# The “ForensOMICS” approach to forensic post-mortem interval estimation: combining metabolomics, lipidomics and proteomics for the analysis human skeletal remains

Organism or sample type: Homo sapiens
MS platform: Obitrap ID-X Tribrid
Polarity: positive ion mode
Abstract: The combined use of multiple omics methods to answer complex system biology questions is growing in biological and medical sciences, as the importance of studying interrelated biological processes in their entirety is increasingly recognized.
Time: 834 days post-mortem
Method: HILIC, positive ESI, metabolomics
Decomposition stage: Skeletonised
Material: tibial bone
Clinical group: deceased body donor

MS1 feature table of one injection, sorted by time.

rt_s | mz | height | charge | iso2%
181 | 313.1856 | 2.7e5 | - | -
181 | 655.0780 | 2.2e5 | - | -
181 | 299.1705 | 2.0e5 | - | -
181 | 553.2830 | 1.5e5 | 1 | -
181 | 143.0810 | 1.4e5 | - | -
181 | 513.2906 | 1.3e5 | - | -
181 | 304.1282 | 1.3e5 | - | -
181 | 335.1317 | 1.3e5 | - | -
181 | 343.1369 | 1.2e5 | - | -
181 | 321.1533 | 1.2e5 | - | -
182 | 335.1679 | 3.0e5 | 1 | -
182 | 242.2107 | 2.6e5 | - | -
182 | 167.0785 | 2.4e5 | - | -
182 | 384.2235 | 1.7e5 | - | -
182 | 835.5835 | 1.6e5 | - | -
182 | 669.7534 | 1.6e5 | 3 | -
182 | 418.2639 | 1.3e5 | - | -
182 | 166.0970 | 1.2e5 | - | -
182 | 462.2902 | 1.1e5 | - | -
182 | 684.4284 | 1.0e5 | 3 | -
182 | 592.4177 | 9.4e4 | - | -
182 | 413.2388 | 9.3e4 | - | -
182 | 363.1634 | 9.3e4 | - | -
182 | 357.2238 | 8.7e4 | - | -
182 | 301.1861 | 7.7e4 | - | -
182 | 323.1316 | 1.7e5 | - | -
182 | 341.1811 | 1.4e5 | - | -
182 | 406.2056 | 1.4e5 | - | -
182 | 357.2118 | 1.1e5 | - | -
182 | 374.2381 | 9.7e4 | - | -
182 | 379.1946 | 8.1e4 | - | -
183 | 156.1126 | 3.1e5 | - | -
183 | 420.2212 | 2.7e5 | 1 | -
183 | 367.1971 | 2.2e5 | - | -
183 | 301.1496 | 1.6e5 | - | -
183 | 703.5727 | 1.4e5 | - | -
183 | 381.2128 | 1.2e5 | - | -
183 | 243.1695 | 1.1e5 | - | -
183 | 310.1382 | 9.7e4 | - | -
183 | 328.1147 | 7.8e4 | - | -
183 | 371.3264 | 3.3e5 | 1 | -
183 | 398.2391 | 2.0e5 | - | -
183 | 340.1648 | 2.0e5 | - | -
183 | 337.1860 | 1.3e5 | - | -
183 | 394.2058 | 1.2e5 | - | -
183 | 836.5864 | 1.1e5 | - | -
183 | 186.0867 | 1.0e5 | - | -
183 | 395.1915 | 1.0e5 | - | -
183 | 744.5807 | 7.7e4 | - | -
184 | 355.1968 | 2.2e5 | - | -
184 | 296.1230 | 1.3e5 | - | -
184 | 242.1127 | 1.1e5 | - | -
184 | 134.0959 | 8.5e4 | - | -
184 | 202.1795 | 8.0e4 | - | -
184 | 601.2926 | 7.8e4 | - | -
185 | 372.2236 | 1.4e5 | - | -
185 | 297.1590 | 9.5e4 | - | -
185 | 269.1590 | 7.7e4 | - | -
185 | 449.2385 | 1.9e5 | - | -
185 | 298.0959 | 1.4e5 | - | -
185 | 258.1439 | 1.3e5 | - | -
185 | 298.1387 | 1.0e5 | - | -
185 | 407.1913 | 9.8e4 | - | -
185 | 199.0707 | 9.3e4 | - | -
185 | 201.1226 | 8.1e4 | - | -
185 | 387.2233 | 8.0e4 | - | -
185 | 538.2314 | 7.4e4 | - | -
185 | 269.1126 | 7.3e4 | - | -
186 | 236.1273 | 2.4e5 | - | -
186 | 300.1544 | 2.3e5 | - | -
186 | 229.1176 | 1.6e5 | - | -
186 | 309.1526 | 1.5e5 | - | -
186 | 335.2167 | 1.4e5 | - | -
186 | 261.0950 | 1.4e5 | - | -
186 | 339.2019 | 1.2e5 | - | -
186 | 136.1116 | 1.2e5 | - | -
186 | 421.2052 | 1.1e5 | - | -
186 | 710.4141 | 1.1e5 | - | -
186 | 383.2398 | 1.0e5 | - | -
186 | 730.3240 | 9.5e4 | - | -
186 | 230.1743 | 7.8e4 | - | -
186 | 222.0865 | 7.8e4 | - | -
186 | 295.1388 | 7.5e4 | - | -
186 | 108.0440 | 7.3e4 | - | -
186 | 167.0809 | 3.4e5 | - | -
186 | 399.2231 | 2.7e5 | - | -
186 | 296.1595 | 2.6e5 | - | -
186 | 578.3364 | 2.1e5 | - | -
186 | 622.3620 | 1.8e5 | - | -
186 | 127.1225 | 1.8e5 | - | -
186 | 313.1497 | 1.6e5 | - | -
186 | 157.0966 | 1.6e5 | - | -
186 | 507.2410 | 1.3e5 | - | -
186 | 239.1131 | 1.1e5 | - | -
186 | 427.2176 | 1.0e5 | - | -
186 | 151.0497 | 9.6e4 | - | -
186 | 666.3884 | 9.0e4 | - | -
186 | 268.1647 | 8.7e4 | - | -
186 | 272.1589 | 8.4e4 | - | -
187 | 534.3103 | 3.1e5 | 1 | -
187 | 140.0701 | 2.7e5 | - | -
187 | 485.2596 | 2.6e5 | - | -
187 | 112.0752 | 2.4e5 | - | -
187 | 213.1226 | 1.6e5 | - | -
187 | 244.1365 | 1.6e5 | - | -
187 | 287.1704 | 1.3e5 | - | -
187 | 195.1122 | 1.1e5 | - | -
188 | 141.0653 | 9.7e4 | - | -
188 | 202.1180 | 9.6e4 | - | -
189 | 269.1234 | 4.2e5 | - | -
189 | 222.1481 | 4.0e5 | 1 | -
189 | 284.1231 | 3.6e5 | - | -
189 | 224.1002 | 3.3e5 | - | -
189 | 204.1335 | 2.9e5 | - | -
189 | 184.1074 | 2.9e5 | - | -
189 | 185.0914 | 2.5e5 | - | -
189 | 299.1703 | 2.5e5 | - | -
189 | 142.0493 | 2.1e5 | - | -
189 | 149.0704 | 2.0e5 | - | -
189 | 192.1376 | 1.9e5 | - | -
189 | 401.2023 | 1.7e5 | - | -
189 | 287.1105 | 1.7e5 | - | -
189 | 225.1590 | 1.7e5 | - | -
189 | 110.0596 | 1.6e5 | - | -
189 | 125.1069 | 1.5e5 | - | -
189 | 452.2768 | 1.3e5 | 2 | -
189 | 336.1521 | 1.3e5 | - | -
189 | 158.0806 | 1.2e5 | - | -
189 | 554.0570 | 1.2e5 | - | -
189 | 430.2637 | 1.2e5 | - | -
189 | 173.0915 | 1.1e5 | - | -
189 | 168.0650 | 1.1e5 | - | -
189 | 474.2895 | 9.9e4 | - | -
189 | 383.2282 | 9.9e4 | - | -
189 | 113.0705 | 9.9e4 | - | -
189 | 252.0969 | 9.2e4 | - | -
189 | 236.1637 | 9.1e4 | - | -
189 | 210.1230 | 8.6e4 | - | -
189 | 291.1054 | 8.6e4 | - | -
189 | 144.0650 | 8.1e4 | - | -
189 | 478.2281 | 8.1e4 | - | -
189 | 152.0701 | 8.0e4 | - | -
189 | 858.5990 | 7.5e4 | - | -
189 | 265.1285 | 3.0e5 | - | -
189 | 689.9913 | 2.6e5 | - | -
189 | 130.1334 | 2.4e5 | - | -
189 | 213.1702 | 2.1e5 | - | -
189 | 196.0961 | 1.9e5 | - | -
189 | 578.0763 | 1.5e5 | - | -
189 | 194.1169 | 1.2e5 | - | -
189 | 100.0753 | 1.2e5 | - | -
189 | 403.2359 | 1.1e5 | - | -
189 | 227.1018 | 1.0e5 | - | -
189 | 149.0228 | 8.8e4 | - | -
189 | 228.1222 | 8.7e4 | - | -
189 | 170.0806 | 8.4e4 | - | -
189 | 178.1220 | 8.0e4 | - | -
189 | 563.7352 | 7.8e4 | - | -
189 | 166.0857 | 7.6e4 | - | -
189 | 523.6679 | 7.3e4 | - | -
190 | 128.0701 | 2.7e5 | - | -
190 | 173.4599 | 1.9e5 | - | -
190 | 533.7163 | 1.3e5 | - | -
190 | 568.7329 | 8.9e4 | - | -
190 | 279.1580 | 8.2e4 | - | -
191 | 402.2327 | 4.2e5 | - | -
191 | 314.1700 | 4.0e5 | 1 | -
191 | 302.1336 | 3.2e5 | 1 | -
191 | 239.1382 | 1.8e5 | - | -
191 | 240.1335 | 1.5e5 | - | -
191 | 211.1434 | 1.2e5 | - | -
191 | 209.0913 | 9.5e4 | - | -
191 | 359.2281 | 9.0e4 | - | -
191 | 125.0705 | 8.2e4 | - | -
191 | 270.1075 | 7.6e4 | - | -
191 | 127.0497 | 1.1e5 | - | -
191 | 241.1287 | 9.9e4 | - | -
192 | 138.1021 | 7.9e4 | - | -
192 | 121.9657 | 7.2e4 | - | -
193 | 358.2069 | 2.2e5 | 1 | -
193 | 288.1544 | 1.1e5 | - | -
193 | 385.2075 | 1.8e5 | - | -
193 | 115.1225 | 1.2e5 | - | -
193 | 229.1539 | 9.8e4 | - | -
193 | 179.1301 | 8.6e4 | - | -
194 | 328.1493 | 8.3e4 | - | -
194 | 122.0960 | 1.6e5 | - | -
195 | 148.1116 | 3.1e5 | - | -
195 | 228.1335 | 2.2e5 | 1 | -
195 | 187.1071 | 1.3e5 | - | -
195 | 243.1808 | 1.3e5 | - | -
195 | 209.1389 | 9.2e4 | - | -
195 | 164.1177 | 8.4e4 | - | -
195 | 140.0701 | 1.6e5 | - | -
195 | 236.0999 | 1.4e5 | - | -
195 | 336.1656 | 1.2e5 | - | -
195 | 564.2648 | 1.1e5 | 1 | -
195 | 443.2492 | 1.0e5 | - | -
195 | 146.1170 | 8.1e4 | - | -
196 | 130.1585 | 4.0e5 | - | -
